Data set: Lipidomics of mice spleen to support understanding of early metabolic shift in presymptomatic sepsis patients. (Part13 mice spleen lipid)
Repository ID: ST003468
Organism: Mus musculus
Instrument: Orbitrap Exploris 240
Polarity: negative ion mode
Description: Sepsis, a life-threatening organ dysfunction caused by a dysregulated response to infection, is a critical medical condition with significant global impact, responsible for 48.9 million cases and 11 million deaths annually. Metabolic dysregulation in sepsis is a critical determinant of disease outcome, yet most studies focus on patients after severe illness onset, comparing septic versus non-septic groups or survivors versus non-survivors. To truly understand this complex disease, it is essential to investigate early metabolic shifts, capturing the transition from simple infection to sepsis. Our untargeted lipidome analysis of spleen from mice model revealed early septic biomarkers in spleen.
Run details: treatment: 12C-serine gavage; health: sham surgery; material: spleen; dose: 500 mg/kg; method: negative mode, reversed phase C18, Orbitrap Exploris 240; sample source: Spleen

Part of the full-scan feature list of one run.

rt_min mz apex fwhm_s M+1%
3.05 365.884 1.0e5 47 -
3.06 416.074 8.2e5 5 18
3.06 219.892 1.4e5 6 -
3.09 219.845 5.2e5 9 -
3.09 221.842 3.4e5 9 -
3.09 205.840 2.7e5 9 -
3.09 207.837 2.4e5 7 -
3.09 215.868 2.1e5 9 -
3.09 341.049 1.8e5 3 -
3.09 255.822 1.5e5 7 -
3.09 217.866 1.5e5 7 -
3.09 257.819 1.3e5 7 -
3.09 261.892 1.2e5 3 -
3.10 502.138 1.6e5 9 -
3.10 229.921 1.2e5 8 -
3.10 494.105 1.2e5 8 20
3.10 229.874 1.1e5 9 -
3.11 522.136 6.8e5 3 -
3.11 486.159 4.0e5 3 -
3.11 480.170 2.6e5 3 -
3.11 505.172 2.2e5 3 -
3.11 543.145 1.9e5 3 -
3.11 516.147 1.6e5 3 -
3.11 239.949 1.0e5 9 -
3.12 595.101 7.4e5 3 59
3.12 223.028 6.3e5 9 -
3.12 745.118 4.3e5 3 -
3.12 746.119 3.4e5 3 75
3.12 655.068 2.7e5 3 61
3.12 857.462 1.5e5 6 -
3.13 457.226 6.3e5 5 -
3.13 474.273 5.5e5 7 20
3.13 541.257 2.2e5 7 32
3.13 377.273 1.4e5 13 41
3.15 502.223 7.9e5 5 28
3.15 632.181 5.3e5 5 23
3.15 570.211 4.1e5 6 -
3.15 445.275 3.3e5 6 27
3.15 309.174 2.6e5 4 21
3.15 248.900 2.5e5 6 -
3.15 843.489 2.4e5 3 38
3.15 772.453 2.3e5 3 69
3.15 807.576 2.0e5 4 -
3.15 1081.903 2.0e5 4 53
3.15 603.228 1.9e5 4 45
3.15 461.116 1.7e5 9 -
3.15 762.138 1.6e5 5 -
3.15 841.489 1.6e5 3 63
3.15 343.994 1.4e5 7 -
3.15 717.105 1.3e5 5 64
3.15 1005.499 1.3e5 5 55
3.15 762.425 1.3e5 3 -
3.15 508.282 1.2e5 3 -
3.15 840.488 1.1e5 4 -
3.15 226.966 1.1e5 11 -
3.15 780.520 1.0e5 3 -
3.15 248.960 9.9e4 13 -
3.16 297.153 8.6e5 4 23
3.16 808.573 7.8e5 4 48
3.16 791.582 6.4e5 3 44
3.16 403.306 5.6e5 4 20
3.16 265.148 5.5e5 5 13
3.16 277.184 5.3e5 4 16
3.16 700.168 4.7e5 5 33
3.16 288.936 4.3e5 7 16
3.16 291.200 4.3e5 4 17
3.16 293.179 3.2e5 4 15
3.16 305.215 2.8e5 4 -
3.16 739.566 2.8e5 4 46
3.16 457.297 2.7e5 7 23
3.16 353.200 2.3e5 4 -
3.16 1470.180 2.1e5 3 78
3.16 768.156 2.1e5 6 -
3.16 281.249 1.9e5 3 -
3.16 781.557 1.8e5 4 60
3.16 731.065 1.6e5 4 48
3.16 790.586 1.4e5 3 -
3.16 706.185 1.4e5 5 -
3.16 337.205 1.4e5 5 -
3.16 830.127 1.2e5 6 -
3.16 397.226 1.2e5 4 -
3.16 859.571 1.1e5 4 -
3.17 249.978 3.0e5 8 -
3.17 523.252 2.7e5 7 28
3.17 491.359 1.5e5 6 31
3.17 310.870 1.5e5 7 -
3.17 1067.471 1.2e5 4 -
3.17 316.887 1.2e5 11 -
3.18 583.138 6.3e5 8 33
3.18 371.066 1.9e5 3 24
3.18 571.214 1.2e5 6 -
3.19 299.026 2.0e5 5 -
3.19 859.458 1.9e5 3 52
3.19 597.079 1.5e5 3 57
3.19 858.464 1.3e5 5 -
3.20 492.194 6.5e5 8 30
3.20 373.045 5.4e5 10 33
3.20 486.159 3.6e5 3 30
3.20 480.170 2.5e5 3 19
3.20 207.976 1.2e5 34 -
3.20 560.182 1.0e5 9 -
3.21 522.136 6.7e5 3 23
3.21 541.148 2.5e5 4 31
3.21 505.172 1.9e5 3 32
3.21 512.166 1.3e5 27 -
3.21 516.147 1.2e5 3 -
3.21 239.949 1.1e5 32 -
3.21 517.277 1.1e5 3 -
3.22 493.242 3.7e5 32 29
3.22 504.135 1.4e5 31 -
3.22 709.095 1.3e5 3 -
3.22 545.272 1.2e5 3 -
3.23 665.137 7.4e5 3 47
3.23 684.057 4.4e5 5 -
3.23 256.955 4.3e5 33 -
3.23 299.002 2.2e5 31 -
3.23 670.115 1.4e5 2 -
3.23 346.018 1.2e5 31 -
3.24 710.050 7.1e5 3 59
3.24 674.128 6.1e5 3 55
3.24 657.137 5.7e5 4 56
3.24 567.088 2.5e5 3 50
3.24 463.095 1.8e5 4 45
3.26 735.996 4.2e5 3 -
3.26 737.992 4.1e5 3 43
3.26 730.039 1.7e5 5 -
3.26 626.030 1.2e5 4 -
3.26 593.121 1.2e5 5 -
3.27 598.130 5.8e5 4 44
3.27 449.079 5.7e5 4 24
3.27 693.034 5.2e5 3 56
3.27 203.087 4.5e5 5 -
3.27 607.137 3.8e5 4 -
3.27 720.010 3.5e5 4 60
3.27 1124.187 3.4e5 3 91
3.27 683.006 3.4e5 3 -
3.27 608.137 2.9e5 3 56
3.27 623.109 2.5e5 4 46
3.27 678.061 2.3e5 4 60
3.27 203.074 2.0e5 5 -
3.27 731.040 1.9e5 3 58
3.27 627.028 1.8e5 3 -
3.27 625.030 1.8e5 5 -
3.27 491.090 1.4e5 3 -
3.27 701.085 1.4e5 3 51
3.27 719.091 1.4e5 3 -
3.27 626.105 1.3e5 3 -
3.27 956.297 1.3e5 3 -
3.27 201.071 1.2e5 3 -
3.27 227.492 1.1e5 4 -
3.27 762.057 1.1e5 3 -
3.27 908.293 1.0e5 3 -
3.28 649.130 7.1e5 5 56
3.28 668.033 6.0e5 4 53
3.28 658.004 3.3e5 3 38
3.28 684.006 2.8e5 3 -
3.28 685.002 2.5e5 3 62
3.28 748.044 1.8e5 5 74
3.28 695.111 1.7e5 3 -
3.28 225.897 1.6e5 32 -
3.28 606.140 1.4e5 3 -
3.28 880.264 1.2e5 3 -
3.29 736.016 2.6e5 5 49
3.29 746.046 1.6e5 5 47
3.31 255.822 1.8e5 26 -
3.32 229.874 1.3e5 31 -
3.33 219.845 6.0e5 30 -
3.33 210.950 5.0e5 32 -
3.33 221.842 4.0e5 31 -
3.33 731.066 1.5e5 3 60
3.33 935.108 1.0e5 4 84
3.34 785.092 2.3e5 3 65
3.34 217.866 1.8e5 32 -
3.34 261.892 1.6e5 33 -
3.36 717.105 2.0e5 4 61
3.36 797.961 1.8e5 3 54
3.36 787.069 1.6e5 3 69
3.36 795.963 1.5e5 3 70
3.36 671.099 1.4e5 3 67
3.36 805.992 1.3e5 3 60
3.39 502.138 1.9e5 31 -
3.39 209.834 1.4e5 29 -
3.39 492.109 1.4e5 31 -
3.40 494.106 1.4e5 30 -
3.42 640.035 1.9e5 5 49
3.43 621.111 4.9e5 4 42
3.43 630.007 2.4e5 4 45
3.45 734.014 2.9e5 5 68
3.45 754.075 2.0e5 2 34
3.46 657.138 7.8e5 3 50
3.46 203.087 3.7e5 4 -
3.46 1276.183 3.5e5 3 109
3.46 593.121 2.7e5 3 54
3.46 795.088 2.0e5 3 74
3.46 701.104 1.9e5 3 29
3.46 814.011 1.6e5 3 65
3.46 796.008 1.4e5 4 -
3.46 763.000 1.4e5 3 -
3.46 203.074 1.3e5 4 -
3.46 639.127 1.2e5 3 50
3.46 772.109 1.2e5 3 -
3.46 806.037 1.1e5 3 -
3.46 771.974 1.1e5 4 -
3.47 567.088 6.1e5 4 49
3.47 759.003 4.0e5 4 59
3.47 769.032 2.9e5 4 77
3.47 589.069 1.6e5 3 62
3.47 797.010 1.5e5 3 -
3.47 773.971 1.5e5 4 51
3.47 700.017 1.5e5 3 -
3.47 701.026 1.4e5 3 -
3.47 771.109 1.4e5 4 -
3.47 699.106 1.4e5 4 -
3.47 702.023 1.3e5 4 -
3.47 798.006 1.3e5 4 49
3.47 741.153 1.2e5 3 51
3.47 700.106 1.1e5 4 -
3.47 956.259 1.1e5 5 88
3.47 703.024 1.1e5 3 -
3.47 937.334 1.1e5 4 -
3.47 721.963 1.0e5 3 -
3.47 770.106 1.0e5 3 -
3.50 257.819 2.0e5 27 -
3.50 204.974 1.1e5 29 -
3.51 221.889 1.1e5 29 -
3.53 741.062 3.7e5 4 65
3.53 671.099 3.3e5 4 60
3.53 759.986 3.2e5 3 66
3.53 785.092 2.9e5 3 62
3.53 707.076 2.1e5 4 67
3.53 797.961 1.6e5 4 65
3.53 795.963 1.4e5 4 74
3.53 303.939 1.2e5 26 -
3.53 770.016 1.1e5 3 67
3.54 205.840 4.2e5 27 -
3.54 207.837 4.0e5 27 -
3.54 215.868 2.9e5 27 -
3.55 219.892 1.2e5 27 -
3.57 229.921 1.5e5 31 -
3.58 681.078 3.7e5 4 55
3.58 689.974 2.1e5 4 53
3.58 700.002 2.0e5 4 48
3.58 231.917 1.1e5 32 -
3.60 263.889 1.2e5 31 -
3.62 621.111 2.2e5 4 50
3.62 630.007 1.4e5 3 43
3.62 640.036 1.1e5 4 51
3.62 418.071 1.0e5 13 23
3.63 416.074 1.1e5 25 -
3.69 341.049 2.3e5 30 -
3.69 791.486 1.6e5 3 -
3.72 849.009 3.1e5 8 67
3.73 850.123 4.1e5 5 -
3.73 878.077 3.0e5 6 -
3.73 538.410 2.3e5 3 -
3.73 508.876 2.2e5 13 -
3.73 886.053 1.8e5 7 74
3.74 865.502 8.3e5 4 58
3.74 225.025 5.8e5 4 -
3.74 203.074 4.9e5 4 -
3.74 812.103 3.9e5 4 81
3.74 763.157 3.6e5 3 66
3.74 783.097 3.2e5 5 53
3.74 843.147 2.9e5 6 -
3.74 879.078 2.9e5 6 68
3.74 434.872 2.8e5 5 -
3.74 817.071 2.7e5 5 -
3.74 431.104 2.7e5 5 -
3.74 841.071 2.6e5 6 -
3.74 710.170 2.4e5 3 -
3.74 816.152 2.3e5 5 69
3.74 815.152 2.2e5 5 -
3.74 227.495 2.1e5 3 -
3.74 790.176 2.0e5 5 -
3.74 829.052 1.5e5 3 -
3.74 825.062 1.5e5 5 -
3.74 818.015 1.4e5 5 -
3.74 912.092 1.4e5 6 -
3.74 826.101 1.3e5 6 -
3.74 446.905 1.2e5 6 -
3.74 862.073 1.1e5 9 -
3.75 746.167 7.5e5 5 73
3.75 868.050 6.3e5 6 -
3.75 841.172 5.1e5 4 48
3.75 870.049 5.0e5 6 71
3.75 754.177 3.9e5 4 -
3.75 834.042 3.4e5 8 61
3.75 773.143 3.4e5 6 43
3.75 806.042 3.3e5 8 -
3.75 372.901 3.1e5 14 -
3.75 844.150 2.8e5 6 52
3.75 896.082 2.4e5 5 -
3.75 201.071 2.3e5 4 -
3.75 797.165 2.3e5 5 64
3.75 773.069 2.2e5 5 63
3.75 507.121 2.2e5 4 -
3.75 771.146 2.0e5 7 -
3.75 711.168 2.0e5 3 -
3.75 445.085 1.9e5 5 -
3.75 772.147 1.8e5 6 -
3.75 843.066 1.7e5 6 66
3.75 521.080 1.6e5 6 -
3.75 851.006 1.4e5 5 -
3.75 576.863 1.4e5 6 -
3.75 1479.246 1.2e5 5 -
3.77 447.064 7.1e5 4 41
3.77 849.122 3.8e5 6 -
3.77 867.128 3.7e5 6 62
3.77 709.169 3.0e5 4 -
3.77 851.123 2.6e5 6 73
3.77 897.081 2.4e5 5 -
3.77 888.051 2.1e5 5 -
3.77 854.047 1.4e5 8 -
3.78 844.013 7.3e5 8 68
3.78 831.043 6.0e5 8 59
3.78 823.062 5.6e5 7 52
3.78 645.130 3.8e5 4 57
3.78 357.014 3.6e5 5 -
3.78 816.070 3.2e5 6 -
3.78 1348.245 2.0e5 3 66
3.78 1464.237 1.8e5 5 -
3.78 565.109 1.3e5 2 -
3.79 443.247 6.3e5 5 40
3.79 869.051 4.0e5 7 -
3.79 669.119 2.8e5 4 -
3.79 807.043 2.3e5 7 -
3.79 670.120 2.0e5 3 -
3.80 754.075 5.6e5 4 57
3.80 842.072 1.2e5 4 -
3.80 572.107 1.1e5 5 -
3.80 1180.338 1.1e5 3 -
3.81 559.216 5.3e5 6 32
3.81 734.018 4.9e5 4 55
3.81 321.904 1.3e5 92 -
3.82 578.141 5.2e5 5 46
3.82 568.112 4.7e5 6 44
3.83 588.170 1.3e5 5 -
3.89 755.115 6.3e5 3 62
3.89 774.039 5.9e5 3 68
3.89 784.068 4.9e5 4 67
3.89 303.939 1.3e5 12 -
3.90 595.101 7.5e5 5 52
3.90 341.049 2.3e5 13 -
3.90 721.128 1.9e5 4 68
3.90 748.146 1.4e5 5 58
3.91 210.950 5.3e5 56 -
3.91 204.974 1.2e5 13 -
3.91 804.014 1.1e5 5 54
3.92 256.955 4.2e5 57 -
3.93 841.502 6.5e5 4 52
3.93 493.242 3.0e5 13 29
3.93 299.002 2.2e5 56 -
3.93 502.138 1.8e5 13 31
3.93 231.917 1.1e5 54 17
3.93 220.814 1.0e5 8 -
3.94 715.126 4.3e5 5 70
3.94 221.025 2.6e5 56 6
3.94 261.892 2.0e5 12 -
3.94 217.866 2.0e5 53 -
3.94 229.921 1.7e5 54 -
3.94 783.113 1.5e5 5 57
3.95 221.842 4.4e5 55 -
3.95 215.868 2.8e5 38 -
3.95 831.094 1.5e5 4 59
3.95 492.109 1.5e5 12 32
3.95 263.889 1.3e5 11 -
4.02 448.099 4.1e5 6 22
4.02 383.189 3.6e5 5 -
4.02 867.517 2.7e5 5 51
4.02 219.892 2.6e5 7 -
4.02 297.047 2.2e5 5 -
4.02 384.196 1.7e5 5 26
4.03 803.104 5.4e5 4 69
4.03 454.134 3.5e5 5 25
4.03 671.098 3.4e5 3 51
4.03 412.192 3.1e5 5 31
4.03 402.163 2.4e5 5 28
4.03 504.116 2.2e5 4 28
4.03 519.103 2.2e5 5 49
4.03 225.897 1.3e5 56 -
4.03 445.238 1.2e5 5 -
4.03 468.186 1.1e5 5 32
4.04 731.066 4.7e5 4 65
4.04 641.107 4.6e5 4 58
4.04 505.051 3.8e5 4 46
4.04 221.889 2.4e5 7 -
4.04 421.226 1.8e5 5 28
4.04 203.087 1.7e5 8 -
4.04 495.221 1.7e5 5 26
4.04 849.111 1.5e5 4 76
4.04 239.949 1.3e5 54 -
4.04 821.116 1.2e5 4 -
4.04 822.117 1.1e5 4 -
4.04 283.264 1.1e5 5 -
4.05 721.127 6.0e5 5 -
4.05 723.124 5.1e5 5 51
4.05 722.127 4.5e5 5 -
4.05 748.147 3.5e5 5 68
4.05 784.068 3.1e5 6 66
4.05 685.151 2.7e5 5 61
